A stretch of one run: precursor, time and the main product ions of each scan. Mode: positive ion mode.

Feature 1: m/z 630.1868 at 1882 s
mz,intensity
543.3370,999
303.9383,317
207.9949,277
385.8759,189
569.9230,176
609.2539,167
325.9657,164
433.3194,158
327.7788,154
259.3109,152
254.8594,152
159.8166,140
130.1093,139
198.2453,139

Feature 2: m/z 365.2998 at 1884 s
mz,intensity
347.2289,999
348.2427,181
323.1208,181
329.0973,158
307.3047,135
305.1689,96
164.9890,93
309.2122,82
211.0327,78
267.1530,76
207.0793,72
249.1854,68
356.4021,65
156.9828,65
248.1326,59
291.1930,59
253.2700,57
321.1907,55

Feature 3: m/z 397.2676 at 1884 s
mz,intensity
109.0998,999
338.1975,812
171.1008,798
95.0846,719
125.0943,612
98.9832,571
379.2961,551
97.1003,466
137.1068,423
123.1167,394
189.1097,375
341.2278,367
350.0726,325
102.9981,316

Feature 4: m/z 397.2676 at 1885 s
mz,intensity
379.3655,999
380.3313,606
337.2582,177
321.0072,149
370.0461,147
339.2660,137
285.3462,117
355.2457,113
265.1815,111
329.3992,89
353.1687,89
369.1938,89
365.1417,80
295.3472,79
351.3437,77
271.1404,74
165.0259,72
326.1086,71

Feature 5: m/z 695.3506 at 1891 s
mz,intensity
184.0710,999
329.2383,793
695.3475,586
185.0742,187
330.2422,172
532.2324,140
506.3395,128
146.9799,86
533.2477,73
504.1961,61
162.0133,53
498.9760,50
552.4547,50
245.0447,47
211.0955,45
107.0106,43
583.8577,41

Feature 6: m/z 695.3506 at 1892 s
mz,intensity
636.4355,999
635.5502,839
677.5726,789
676.9000,700
468.5221,612
329.2680,602
184.0778,474
411.1471,443
651.3912,395
621.4915,382
478.4645,311
330.3781,303
659.8353,291
634.8384,249
663.2219,245
650.5992,235
593.4123,231
510.5353,222

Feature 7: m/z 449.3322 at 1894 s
mz,intensity
431.2106,999
393.1236,874
432.1996,790
389.2561,384
405.2870,264
391.2392,210
375.3815,200
419.1904,149
404.3086,146
408.1253,145
427.8391,138
440.0821,129
421.3808,117
433.1727,116
291.1408,109
337.2601,108
363.3445,104
361.1839,98

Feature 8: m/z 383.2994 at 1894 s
mz,intensity
383.2966,999
323.2223,38
341.2322,20
109.0999,8
365.3163,8
211.2015,7
327.0785,5

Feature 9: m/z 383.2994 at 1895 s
mz,intensity
323.1880,999
365.3171,436
324.3165,192
342.1886,157
341.0969,100
271.1971,54
262.8025,48
123.1048,47
255.2701,45
215.1784,41
211.1759,37
347.1703,36
165.1161,32
247.2537,31
344.8390,28
325.2024,28
257.2711,26
327.1474,26

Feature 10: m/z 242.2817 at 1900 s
mz,intensity
225.1400,999
224.1222,905
200.0948,206
128.1386,185
207.1486,177
142.1514,118
197.1260,106
205.9234,98
123.0243,97
200.8097,76
154.1215,63
128.9939,60
169.0793,60
199.0966,59
95.0691,52
118.1506,37
168.1568,37
121.9075,31

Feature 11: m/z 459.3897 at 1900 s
mz,intensity
175.0265,999
134.0005,194
158.0001,116
403.1984,79
401.2424,76
173.0311,48
134.9848,37
116.9743,32
193.0362,30
132.0052,23
347.1372,22

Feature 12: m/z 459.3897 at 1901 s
mz,intensity
401.1899,999
174.9224,966
441.2862,825
403.2691,780
442.3504,611
400.3209,501
361.1964,250
399.3437,195
385.1557,114
402.2140,104
424.1966,100
450.0667,93
173.0364,92
309.1668,91
417.0601,88
133.9764,86
339.2667,80
374.2004,75

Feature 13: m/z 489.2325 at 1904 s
mz,intensity
487.2135,999
471.3283,404
400.9258,239
470.4303,224
429.2956,200
472.4890,190
433.1994,116
431.3349,105
430.2658,94
377.2160,82
263.2943,79
428.2426,76
463.3707,74
485.2459,73
335.1619,63
447.4185,59
461.4398,56
473.4463,52

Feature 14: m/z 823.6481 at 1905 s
mz,intensity
423.2777,999
764.7057,106
805.4795,88
806.3789,36
539.2140,35
815.3384,28
738.5382,27
780.6840,24
762.2634,22
779.5985,22
184.0911,22
787.5822,21

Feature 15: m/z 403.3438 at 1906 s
mz,intensity
385.3347,999
367.3223,542
384.3645,411
366.3053,191
343.2472,65
357.3480,60
175.0628,47
272.1358,45
176.0936,44
329.3210,37
277.2632,30
241.2539,29
214.1576,29
245.2807,28
258.2770,27
342.3770,27
177.1996,27
276.2303,26

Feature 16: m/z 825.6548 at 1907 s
mz,intensity
424.2777,999
423.3631,498
425.2690,457
766.6176,138
807.2244,88
765.6489,69
808.7611,61
541.2726,45
767.5696,30
721.6350,25
807.8246,22

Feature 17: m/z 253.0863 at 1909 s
mz,intensity
210.9726,999
195.0638,979
235.1349,878
193.0362,537
217.1057,247
175.0896,130
176.9445,128
207.1989,103
139.0845,66
236.0412,50
168.9578,49
181.1950,48
197.1605,39
165.1909,38
171.1841,37
147.1837,36
221.0929,34
126.9456,32

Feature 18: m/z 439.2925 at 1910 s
mz,intensity
421.3998,999
422.2665,477
379.3239,355
325.0905,292
381.2314,233
383.1360,160
326.8901,153
422.9332,149
407.2935,139
403.3175,130
309.1867,115
393.3635,112
375.7317,110
380.1541,105
245.1716,94
389.3234,86
189.0591,79
430.2624,71

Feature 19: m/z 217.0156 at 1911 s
mz,intensity
156.9822,999
199.0612,501
173.0028,459
176.0360,155
155.1409,135
158.0251,82
143.0560,81
115.0554,76
200.0963,70
156.0136,59
130.0124,56
171.1455,41
147.8733,33
134.9884,32
147.0943,26
114.0205,24
188.1963,22
127.9916,22

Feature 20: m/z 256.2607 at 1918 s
mz,intensity
238.1877,999
239.1389,647
196.1270,256
198.1997,143
221.1684,117
228.1980,115
153.0808,105
200.1685,98
147.0943,87
211.8658,67
199.0951,65
169.1202,59
179.2123,57
138.1672,54
184.2151,47
214.1063,47
214.9408,39
227.2511,32

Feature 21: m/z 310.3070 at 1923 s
mz,intensity
293.3008,999
275.1961,416
292.1713,319
212.2053,45
209.0401,40
265.1220,39
266.1206,39
179.1576,36
222.1747,36
205.1174,36
121.0171,31
170.1195,31
156.1822,30
114.1015,29
124.1559,27
95.0766,27
236.0651,25
251.0565,24

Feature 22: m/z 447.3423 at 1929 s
mz,intensity
289.0203,999
431.1526,623
141.1352,585
429.3453,458
430.3423,410
307.2337,410
387.1281,253
335.2892,211
389.0181,207
293.3380,159
403.3167,147
329.3348,105
347.2239,101
359.2667,99
149.0443,95
369.1717,89
318.8766,85
166.9637,83

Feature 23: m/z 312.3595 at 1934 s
mz,intensity
312.3592,999
253.8874,37

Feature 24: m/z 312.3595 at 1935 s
mz,intensity
294.2176,999
295.3193,639
270.3027,272
284.3092,247
267.1918,181
227.1736,175
303.2080,154
221.0514,125
285.1339,119
221.9637,116
183.1212,115
266.3217,113
237.0221,111
252.0828,108
271.2389,102
224.1544,102
206.9288,100
239.2669,96

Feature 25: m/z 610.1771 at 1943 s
mz,intensity
355.0659,999
221.0818,271
285.0064,257
299.0581,178
149.0432,164
281.0478,161
400.9802,129
239.0921,107
415.0314,98
418.9902,51
266.9962,38
344.9732,36
167.0543,33
225.0405,24

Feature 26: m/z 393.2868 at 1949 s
mz,intensity
375.2595,999
263.1175,747
281.0855,668
113.1327,424
114.1439,409
280.0966,405
148.9716,387
262.1328,351
149.9054,307
393.2809,288
155.0104,257
261.0839,237
279.1125,189
335.2872,180
333.1508,168
151.1269,154
384.2185,135
253.3054,131

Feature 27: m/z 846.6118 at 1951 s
mz,intensity
661.7308,999
828.6068,574
810.4497,108
787.6204,102
759.5496,78
772.9009,72
761.5721,67
639.5984,62
811.8051,61
829.4598,58
783.1978,49
802.3470,49
758.4323,47
786.5303,43
730.5847,42
788.8198,41
562.2427,38
590.3716,38

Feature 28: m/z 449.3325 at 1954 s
mz,intensity
431.2722,999
389.1982,582
432.3064,333
393.2610,286
413.2422,137
291.1371,118
414.2679,113
405.7172,113
391.2758,106
375.3303,104
179.1483,104
407.7079,97
363.3470,85
403.2704,80
242.9090,80
359.3678,70
274.9359,69
249.1568,69

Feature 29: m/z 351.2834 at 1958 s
mz,intensity
333.2470,999
334.2870,216
309.1221,124
293.3347,123
239.0979,83
315.2668,77
211.1830,73
291.1986,70
295.3016,69
237.1642,67
305.2668,56
101.1366,54
169.1747,52
280.8729,51
310.1042,46
269.2719,46
294.0316,45
175.1748,42

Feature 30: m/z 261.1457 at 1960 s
mz,intensity
204.0398,999
243.2065,846
107.0849,805
163.1468,564
123.0890,558
160.9947,507

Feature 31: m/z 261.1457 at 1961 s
mz,intensity
243.1502,999
215.2083,384
107.0152,246
244.1220,214
205.2519,190
203.1288,138
177.1457,138
233.1011,135
149.0952,127
201.1121,108
121.1037,74
171.1259,69
197.1834,59
231.0706,56
173.1871,50
139.1272,46
187.0484,46
147.0888,38

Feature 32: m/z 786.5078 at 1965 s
mz,intensity
184.0497,999
730.6024,492
768.5808,216
601.5668,187
611.5216,139
742.6361,138
729.8829,95
610.3574,82
727.7361,79
556.3198,73
521.7037,70
579.5394,60
780.5579,57
750.6266,56
754.5432,56
640.3038,51
438.3711,49
520.7819,47

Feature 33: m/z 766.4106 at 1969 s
mz,intensity
184.0710,999
766.4109,942
133.0847,101
146.9807,73
291.2318,71
583.4267,65
707.4911,59
668.4721,46
196.2474,34
120.9649,32
363.9555,31
125.0104,30
565.7402,29
309.7088,29
412.9445,28
119.9574,27
184.1308,27
106.8454,26

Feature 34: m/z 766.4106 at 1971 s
mz,intensity
749.5966,999
707.5485,632
668.6476,325
748.3420,239
722.4720,236
456.2877,186
708.3448,185
625.5284,182
184.0358,141
704.4263,115
757.5601,110
706.4470,103
730.9832,98
703.7395,94
431.1737,92
580.3206,82
548.2967,82
581.4612,79

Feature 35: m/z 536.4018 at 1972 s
mz,intensity
518.9946,999
536.3941,637
503.0768,315
281.0055,205
520.0229,130
239.9952,120
181.0036,50
184.0220,36
504.1115,33
501.5362,22
395.4584,21

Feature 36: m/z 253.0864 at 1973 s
mz,intensity
235.1241,999
211.0359,526
195.0074,493
193.0552,302
217.1542,182
207.1394,128
176.9705,116
174.9890,106
151.1461,92
196.0615,77
147.1090,68
225.2792,60
236.1056,56
197.1248,45
113.0973,44
179.0829,43
137.1345,39
111.0568,36

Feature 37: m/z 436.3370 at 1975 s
mz,intensity
98.9832,999
210.9474,132
212.9441,71
184.0716,63
149.0220,62
124.9988,49
105.0685,44
100.9874,22

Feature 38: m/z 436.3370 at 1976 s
mz,intensity
391.2679,999
324.0713,108
322.9720,104
324.9525,85
325.9906,79
419.2628,60
418.5070,45
378.3248,40
322.0837,31
376.3780,27
254.1150,25
390.0667,22
350.0242,22
320.9203,22

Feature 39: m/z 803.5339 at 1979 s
mz,intensity
413.2501,999
184.0942,373
618.7651,258
494.3970,209
773.4836,185
785.8375,183
785.1614,171
633.6157,141
641.6943,137
705.6808,126
598.3646,116
327.7601,112
523.5809,109
706.6696,96
414.3337,94
771.5029,91
463.1845,89
794.5868,88

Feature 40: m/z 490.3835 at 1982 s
mz,intensity
391.2276,999
473.2961,416
472.4350,314
432.0341,108
445.4709,95
471.3710,95
318.2523,71
404.8166,67
430.2003,66
206.9773,61
403.1725,54
454.5383,52
340.0520,50
358.2599,50
434.3328,48
272.2773,47
473.9042,45
392.2430,44

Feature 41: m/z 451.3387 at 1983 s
mz,intensity
433.3769,999
245.0149,281
434.1390,258
391.0871,225
395.1567,198
393.0990,181
410.4138,162
365.8434,120
392.2171,115
331.8181,92
359.6611,71
339.2176,66
441.6898,65
257.2010,61
367.1520,57
305.1880,56
407.1407,54
174.1361,53

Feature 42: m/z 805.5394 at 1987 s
mz,intensity
184.0711,999
185.0747,137
133.0845,115
506.0736,47
350.3422,45
492.7332,44
177.1094,43
429.7235,42
482.3361,42
580.7955,41
348.0202,41
140.1301,41
353.9563,38
492.5472,34
104.9724,34
109.9816,30
98.9594,28

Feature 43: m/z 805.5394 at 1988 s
mz,intensity
788.6168,999
620.6422,551
662.5212,412
787.5525,404
414.3452,306
413.3199,177
415.3507,169
184.0877,137
661.5580,113
658.8630,108
746.6349,104
552.4178,74
778.4618,67
720.5286,64
769.2898,58
620.0250,52
664.4857,48
759.9041,48

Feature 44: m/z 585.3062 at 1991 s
mz,intensity
194.9757,999
567.4308,339
413.1849,278
568.4482,258
541.1135,142
525.3763,139
566.6960,136
371.2292,120
576.0245,115
526.3414,99
542.1984,87
500.0043,79
576.7482,73
385.1119,63
215.0998,63
372.2508,56
524.4216,56
340.0651,50

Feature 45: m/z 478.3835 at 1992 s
mz,intensity
461.3615,999
460.4595,759
391.3272,414
436.3634,322
450.9890,320
418.1337,288
472.4119,266
327.2493,229
337.2540,206
421.2810,194
418.9953,190
375.4085,163
124.9815,146
240.0726,136
283.3503,132
407.3972,129
469.9411,127
388.2882,117

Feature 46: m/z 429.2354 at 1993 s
mz,intensity
98.9832,999
208.9506,675
318.9185,139
359.0240,102
341.0145,72
370.9589,44
149.0428,29
371.9554,22

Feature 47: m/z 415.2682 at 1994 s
mz,intensity
415.2672,999
302.1408,357
301.1375,150
303.1433,130
189.0132,47
190.0168,40
171.0029,29
172.0063,19
191.0188,8

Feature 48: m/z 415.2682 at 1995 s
mz,intensity
415.2634,999
302.1252,738
301.0952,386
303.1349,334
397.2632,152
330.0335,38
327.2592,37
398.3153,37
355.3082,31
170.9979,31
383.2231,25

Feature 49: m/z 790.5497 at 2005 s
mz,intensity
605.6392,999
731.5905,404
670.5322,197
772.5397,189
773.6791,93
184.1959,67
781.9320,55
591.5700,52
649.3727,51
606.6301,50
705.3373,47
632.5056,47
742.5826,45
780.9886,42
523.4156,41
663.3893,38
564.7738,34
428.1562,34

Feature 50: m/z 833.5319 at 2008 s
mz,intensity
746.5745,999
704.3813,823
648.5259,439
355.0974,299
770.4861,210
748.5861,196
356.0936,194
815.5800,193
775.6669,189
760.6299,177
816.7776,176
789.7068,168
773.7815,161
736.0548,159
797.7158,158
184.0639,141
745.4882,140
219.2362,133

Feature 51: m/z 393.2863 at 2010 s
mz,intensity
375.4168,999
281.2082,953
150.0124,616
280.2025,537
149.0180,472
263.1534,332
151.0211,306
113.1469,258
333.2572,223
167.0182,222
335.0873,184
279.0903,165
169.0529,160
155.0577,128
239.2314,119
337.1779,114
319.2816,93
168.0446,89

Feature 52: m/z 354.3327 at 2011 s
mz,intensity
175.0381,999
103.1061,964
266.8191,732
88.0832,667
337.3063,611
336.3070,535
309.9516,290
298.1698,120
318.3069,114
296.2754,110
285.0805,105
210.9803,98
166.2089,86
109.0317,71
123.0241,67
81.0824,62
231.0102,61
294.1369,61

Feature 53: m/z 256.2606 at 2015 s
mz,intensity
238.2228,999
239.0490,755
220.2073,133
215.1643,117
211.1594,117
213.9577,96
170.1883,77
170.9402,67
196.1497,66
181.2109,58
212.2660,51
102.0960,45
191.2083,44
197.0948,41
172.0605,40
153.1280,39
143.0746,38
141.1356,37

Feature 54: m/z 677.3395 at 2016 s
mz,intensity
659.5873,999
619.3073,655
658.7612,593
592.0068,541
571.9030,508
617.5227,333
660.3932,320
184.0872,285
632.0023,268
665.6637,241
632.8044,226
613.7516,216
394.3431,215
545.4520,205
538.4962,202
376.1111,200
547.3421,198
389.1447,187

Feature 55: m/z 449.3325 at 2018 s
mz,intensity
431.2928,999
389.1227,369
432.2660,281
440.7991,255
413.2228,215
407.1604,214
393.2929,163
361.3393,153
422.4297,145
391.0058,123
307.3781,116
203.0531,95
303.0954,90
390.0857,83
277.0859,83
305.1926,76
348.0643,73
433.2589,72

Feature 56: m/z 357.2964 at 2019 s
mz,intensity
245.0981,999
115.0649,347
339.2227,253
133.0111,183
227.1649,182
113.1309,93
340.2985,78
283.2148,73
312.7913,64
269.1259,53
251.1320,47
296.9777,38
271.9385,38
313.8918,32
267.0078,26
255.0475,22
87.0456,21

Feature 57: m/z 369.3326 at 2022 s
mz,intensity
327.0743,999
324.3228,147
147.1154,55
95.0845,47
109.0998,44
161.1308,41
261.0638,39
135.1151,38
123.1156,31
328.0789,30
149.1309,26
149.0443,25
175.1461,23
233.2246,22
259.2394,21

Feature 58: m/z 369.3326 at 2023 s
mz,intensity
327.0211,999
267.2502,904
351.2148,830
85.0154,721
285.2871,297
339.3552,268
281.0127,160
309.2055,157
352.2669,137
313.2238,117
311.2148,110
257.1880,101
179.1731,92
243.1747,83
259.1813,78
217.1616,74
135.1538,74
175.0407,71

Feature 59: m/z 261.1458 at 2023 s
mz,intensity
204.0409,999
121.1001,766
243.1718,731
243.2098,698
149.0226,563
115.0953,457
156.1967,438

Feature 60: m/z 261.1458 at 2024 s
mz,intensity
243.1264,999
203.1362,184
173.0584,153
244.0579,139
200.9455,133
155.1156,131
233.0227,86
215.1130,78
219.1759,75
163.1547,74
179.1859,72
183.1754,71
149.0611,68
171.1057,56
204.0906,53
217.0688,52
220.1638,51
161.1969,44

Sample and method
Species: Homo sapiens
Instrument: LTQ Orbitrap Velos
Preparation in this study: MPLEx chloroform/methanol extraction of cell monolayers; lipid (organic) phase analysed by LC-MS/MS on an LTQ Orbitrap Velos, positive mode, C18 (HSST3) column.
Method: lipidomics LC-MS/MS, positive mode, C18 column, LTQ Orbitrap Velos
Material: cultured lung cells, lipid extract
Strain: Calu-3
Treatment: pandemic H1N1 influenza virus (Cal04)
Extract: MPLEx chloroform/methanol, organic phase (lipids)
Time: 24 h
Dataset: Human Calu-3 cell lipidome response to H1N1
